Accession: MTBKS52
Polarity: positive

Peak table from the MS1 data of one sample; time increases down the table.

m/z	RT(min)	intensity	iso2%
335.140	10.89	1.3e1	-
520.281	10.91	4.8e1	-
158.004	10.91	1.9e1	-
113.020	10.91	1.3e1	-
577.283	10.92	4.2e1	-
578.279	10.93	1.4e1	-
115.969	10.94	2.1e1	-
348.151	10.96	2.4e1	-
128.958	10.97	2.9e1	-
130.970	10.97	2.7e1	-
279.229	10.97	1.7e1	-
143.965	10.98	2.4e1	-
351.152	10.98	2.2e1	-
112.519	11.01	1.9e1	-
563.183	11.04	2.1e1	-
561.187	11.04	5.9e1	-
281.095	11.04	2.6e1	-
1062.431	11.05	2.7e1	-
229.049	11.05	1.8e1	-
533.210	11.05	1.2e1	-
302.981	11.06	2.3e1	-
1010.530	11.07	6.5e1	-
1011.502	11.08	2.3e1	-
247.057	11.08	1.3e1	-
488.254	11.09	5.4e1	-
467.134	11.09	3.0e1	-
201.013	11.10	1.6e1	-
100.014	11.10	1.3e1	-
141.962	11.12	6.7e1	-
158.967	11.12	5.3e1	-
158.009	11.12	1.4e1	-
982.550	11.13	6.2e1	-
338.283	11.13	2.0e1	-
1009.511	11.14	4.6e1	-
351.151	11.14	1.4e1	-
143.962	11.15	2.4e1	-
546.793	11.15	1.7e1	-
620.270	11.16	1.7e1	-
288.638	11.17	3.0e1	-
139.991	11.17	2.5e1	-
1010.511	11.17	2.0e1	-
467.116	11.17	1.9e1	-
337.279	11.18	5.0e1	-
158.963	11.18	4.0e1	-
1024.604	11.19	3.4e1	-
335.266	11.19	3.3e1	-
287.638	11.19	3.1e1	-
184.074	11.19	1.8e1	-
488.259	11.20	3.7e1	-
412.215	11.20	3.6e1	-
488.251	11.20	4.1e1	-
184.992	11.20	1.8e1	-
113.019	11.20	1.5e1	-
128.951	11.21	2.0e1	-
158.966	11.22	4.9e1	-
259.215	11.22	1.9e1	-
100.011	11.22	1.5e1	-
158.007	11.22	1.3e1	-
522.004	11.23	1.5e1	-
145.959	11.24	1.4e1	-
596.308	11.25	4.8e1	-
568.231	11.25	3.1e1	-
130.972	11.25	2.2e1	-
634.214	11.26	3.9e1	-
507.286	11.26	1.3e1	-
497.318	11.26	6.4e1	-
532.356	11.26	5.3e1	-
559.181	11.26	3.1e1	-
261.229	11.27	4.8e1	-
524.287	11.27	3.9e1	-
562.275	11.27	2.6e1	-
494.328	11.27	1.9e1	-
263.244	11.27	1.8e1	-
338.281	11.28	2.5e1	-
569.243	11.28	1.9e1	-
1027.554	11.29	1.8e1	-
482.330	11.30	4.5e1	-
469.135	11.30	2.2e1	-
412.210	11.32	2.3e1	-
506.271	11.34	3.7e1	-
561.396	11.35	2.3e1	-
130.969	11.35	1.9e1	-
1010.536	11.37	2.7e1	-
115.967	11.37	2.0e1	-
155.004	11.37	3.0e1	-
636.203	11.37	2.3e1	-
1063.433	11.37	2.0e1	-
501.283	11.37	1.4e1	-
527.245	11.38	6.0e1	-
275.209	11.38	2.9e1	-
182.988	11.38	2.1e1	-
997.645	11.38	1.6e1	-
535.228	11.39	1.6e1	-
500.274	11.39	1.4e1	-
1067.441	11.39	1.4e1	-
259.209	11.40	5.2e1	-
984.567	11.40	5.0e1	-
1009.507	11.40	4.3e1	-
560.184	11.40	3.4e1	-
1025.597	11.40	2.8e1	-
241.204	11.40	2.5e1	-
619.243	11.40	2.5e1	-
293.223	11.40	1.5e1	-
259.214	11.41	4.7e1	-
229.053	11.41	3.0e1	-
998.628	11.41	2.0e1	-
412.219	11.42	4.4e1	-
542.326	11.42	3.7e1	-
494.327	11.42	1.6e1	-
201.007	11.42	1.5e1	-
470.247	11.42	5.8e1	-
559.178	11.42	3.3e1	-
413.210	11.42	2.6e1	-
288.633	11.42	2.5e1	-
541.762	11.42	2.0e1	-
1079.523	11.42	1.6e1	-
561.185	11.43	4.7e1	-
287.634	11.43	3.1e1	-
288.638	11.43	2.8e1	-
1024.599	11.44	4.2e1	-
1039.690	11.44	2.3e1	-
539.757	11.44	2.1e1	-
452.251	11.45	6.3e1	-
637.214	11.45	3.0e1	-
523.776	11.45	1.4e1	-
158.966	11.46	4.5e1	-
140.995	11.46	1.4e1	-
143.963	11.47	2.7e1	-
128.957	11.47	2.4e1	-
309.216	11.47	2.0e1	-
1077.534	11.47	1.7e1	-
574.260	11.47	1.3e1	-
481.311	11.47	1.2e1	-
471.246	11.48	3.7e1	-
482.333	11.48	2.6e1	-
1036.544	11.48	1.5e1	-
568.236	11.48	3.8e1	-
983.549	11.48	1.7e1	-
413.217	11.48	1.6e1	-
112.520	11.48	1.6e1	-
1051.622	11.49	6.2e1	-
529.260	11.49	4.0e1	-
130.972	11.49	1.7e1	-
113.018	11.49	1.4e1	-
547.364	11.50	4.6e1	-
508.288	11.50	2.9e1	-
482.323	11.50	2.4e1	-
412.207	11.50	2.3e1	-
490.263	11.50	2.0e1	-
501.284	11.50	1.3e1	-
141.966	11.51	5.3e1	-
527.249	11.51	4.4e1	-
637.197	11.51	3.9e1	-
497.316	11.52	6.7e1	-
633.212	11.52	4.9e1	-
634.199	11.52	2.2e1	-
286.126	11.52	1.9e1	-
1077.513	11.52	1.5e1	-
406.187	11.52	1.5e1	-
542.788	11.52	1.4e1	-
185.991	11.52	1.2e1	-
992.614	11.53	3.0e1	-
115.966	11.53	2.4e1	-
982.534	11.53	2.2e1	-
287.640	11.53	1.9e1	-
617.247	11.53	1.2e1	-
515.323	11.53	2.9e1	-
636.216	11.53	1.6e1	-
505.264	11.54	6.6e1	-
581.293	11.54	3.2e1	-
571.248	11.54	2.8e1	-
501.294	11.54	2.2e1	-
100.509	11.55	3.6e1	-
259.211	11.56	3.0e1	-
596.325	11.57	1.8e1	-
182.987	11.57	1.6e1	-
573.226	11.57	1.5e1	-
141.964	11.58	5.4e1	-
983.553	11.58	1.9e1	-
1077.521	11.59	1.5e1	-
560.185	11.59	2.2e1	-
143.959	11.59	2.2e1	-
460.284	11.59	1.9e1	-
113.966	11.60	3.9e1	-
1009.504	11.60	1.6e1	-
558.185	11.61	3.2e1	-
141.000	11.61	1.4e1	-
559.192	11.63	3.3e1	-
184.989	11.63	2.9e1	-
130.969	11.63	2.5e1	-
155.001	11.63	1.8e1	-
102.092	11.63	1.3e1	-
532.350	11.64	6.4e1	-
563.187	11.64	3.1e1	-
529.258	11.64	3.0e1	-
111.522	11.64	2.5e1	-
651.216	11.64	2.3e1	-
532.358	11.65	6.1e1	-
558.173	11.65	2.3e1	-
241.893	11.65	1.8e1	-
